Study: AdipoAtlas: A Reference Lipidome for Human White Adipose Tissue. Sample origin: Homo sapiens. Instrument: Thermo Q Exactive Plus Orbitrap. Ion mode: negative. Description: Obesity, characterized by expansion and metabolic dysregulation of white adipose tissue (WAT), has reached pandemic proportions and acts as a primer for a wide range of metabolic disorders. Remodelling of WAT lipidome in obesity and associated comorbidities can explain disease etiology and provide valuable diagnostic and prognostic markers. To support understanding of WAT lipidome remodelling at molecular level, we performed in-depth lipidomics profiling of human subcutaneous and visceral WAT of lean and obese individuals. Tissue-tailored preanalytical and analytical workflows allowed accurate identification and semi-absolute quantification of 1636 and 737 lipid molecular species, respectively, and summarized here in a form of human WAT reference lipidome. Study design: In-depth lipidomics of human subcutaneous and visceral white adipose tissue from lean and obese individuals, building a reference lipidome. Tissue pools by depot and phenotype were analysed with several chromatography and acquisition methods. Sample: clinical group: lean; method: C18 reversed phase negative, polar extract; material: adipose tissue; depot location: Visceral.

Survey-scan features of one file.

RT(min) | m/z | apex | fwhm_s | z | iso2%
18.29 | 961.552 | 3.7e4 | 16 | 1 | -
18.29 | 966.566 | 2.5e5 | 21 | - | -
18.29 | 1028.536 | 3.8e4 | 20 | 1 | -
18.32 | 712.528 | 1.0e5 | 12 | 1 | -
18.32 | 811.530 | 4.0e4 | 10 | - | -
18.33 | 742.539 | 6.7e5 | 11 | 1 | 10
18.33 | 750.544 | 2.8e5 | 12 | 1 | -
18.33 | 777.612 | 2.0e5 | 15 | 1 | -
18.33 | 1034.553 | 8.9e4 | 19 | 1 | 20
18.33 | 818.532 | 3.9e4 | 12 | 1 | -
18.35 | 1102.540 | 3.8e4 | 15 | - | -
18.36 | 160.976 | 7.4e4 | 27 | - | -
18.36 | 172.958 | 7.2e4 | 8 | - | -
18.39 | 842.531 | 4.1e4 | 9 | 1 | -
18.40 | 774.544 | 2.9e5 | 10 | 1 | 8
18.40 | 810.526 | 8.1e4 | 12 | - | -
18.41 | 134.865 | 7.7e5 | 5 | - | -
18.41 | 629.480 | 7.6e4 | 11 | 1 | -
18.42 | 160.976 | 7.9e4 | 3 | - | -
18.44 | 134.865 | 7.2e5 | 3 | - | -
18.44 | 655.495 | 1.4e5 | 11 | 1 | -
18.44 | 654.500 | 4.0e4 | 10 | - | -
18.45 | 568.531 | 1.6e5 | 11 | 1 | -
18.45 | 620.562 | 5.3e4 | 12 | 1 | -
18.47 | 160.976 | 7.3e4 | 3 | - | -
18.48 | 239.059 | 6.2e4 | 10 | - | -
18.51 | 594.546 | 9.6e5 | 11 | 1 | 8
18.51 | 789.612 | 1.8e5 | 14 | 1 | 16
18.51 | 925.560 | 4.5e4 | 12 | - | -
18.51 | 585.521 | 4.3e4 | 8 | - | -
18.51 | 992.543 | 3.8e4 | 13 | 1 | -
18.52 | 134.865 | 7.6e5 | 7 | - | -
18.52 | 584.517 | 6.8e4 | 11 | - | -
18.52 | 880.607 | 4.1e4 | 10 | 1 | -
18.52 | 898.541 | 3.6e4 | 15 | - | -
18.53 | 108.935 | 1.4e5 | 58 | - | -
18.54 | 160.976 | 8.0e4 | 5 | - | -
18.56 | 856.569 | 1.9e5 | 16 | 1 | -
18.57 | 830.553 | 8.1e4 | 19 | - | -
18.57 | 764.571 | 5.7e4 | 12 | 1 | -
